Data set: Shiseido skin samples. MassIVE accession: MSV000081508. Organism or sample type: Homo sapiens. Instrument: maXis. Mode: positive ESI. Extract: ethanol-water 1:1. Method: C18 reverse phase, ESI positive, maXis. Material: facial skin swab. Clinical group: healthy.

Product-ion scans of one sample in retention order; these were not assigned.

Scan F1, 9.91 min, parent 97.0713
97.076:999 96.061:204

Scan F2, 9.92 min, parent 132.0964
132.100:999 109.796:113 108.518:240 99.721:311 87.318:127

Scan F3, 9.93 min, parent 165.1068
148.085:921 125.086:299 125.070:273 124.110:664 124.082:999 123.092:432 123.075:427 114.007:93 107.060:458 106.065:391 83.058:288

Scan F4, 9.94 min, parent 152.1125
135.077:999 134.070:939 112.085:792 111.071:219 111.050:939

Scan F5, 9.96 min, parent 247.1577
240.841:57 230.105:98 229.956:51 229.166:39 227.938:100 165.111:96 148.086:97 126.001:40 125.088:225 124.086:999 116.974:58

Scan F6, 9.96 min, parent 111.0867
109.019:601 106.012:267 105.013:138 100.961:178 100.011:925 99.945:135 99.074:110 99.012:157 98.960:319 98.012:208 97.954:98 97.027:240 97.008:999 91.008:177 89.002:252 88.001:203

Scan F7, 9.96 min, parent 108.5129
106.008:207 100.012:260 99.012:176 98.012:999 94.943:157 90.946:110 89.963:489 87.003:455

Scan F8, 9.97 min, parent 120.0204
102.969:576 100.013:39 84.958:999

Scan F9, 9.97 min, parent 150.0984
132.976:306 131.972:476 131.953:281 126.966:208 125.958:221 119.966:180 118.967:356 118.896:57 117.040:95 116.972:999 114.952:309 113.936:221 102.968:236 93.042:356 84.957:274

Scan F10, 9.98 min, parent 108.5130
106.023:249 100.012:492 98.013:953 97.028:307 96.988:295 96.007:655 92.946:263 91.007:333 90.948:634 89.963:203 89.005:266 88.021:550 87.003:999 86.006:258 76.906:64

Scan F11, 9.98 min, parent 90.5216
88.024:873 79.017:999

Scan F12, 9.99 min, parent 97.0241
97.026:316 95.027:48 91.998:284 90.948:258 87.003:999 78.996:250

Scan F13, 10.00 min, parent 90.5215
88.022:999 80.030:57 79.017:189

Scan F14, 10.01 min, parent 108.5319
105.012:238 99.118:82 99.020:73 98.956:105 98.018:158 97.009:165 96.011:338 90.963:157 90.946:679 87.003:999 77.998:189

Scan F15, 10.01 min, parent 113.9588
113.962:999 108.963:101 90.942:137
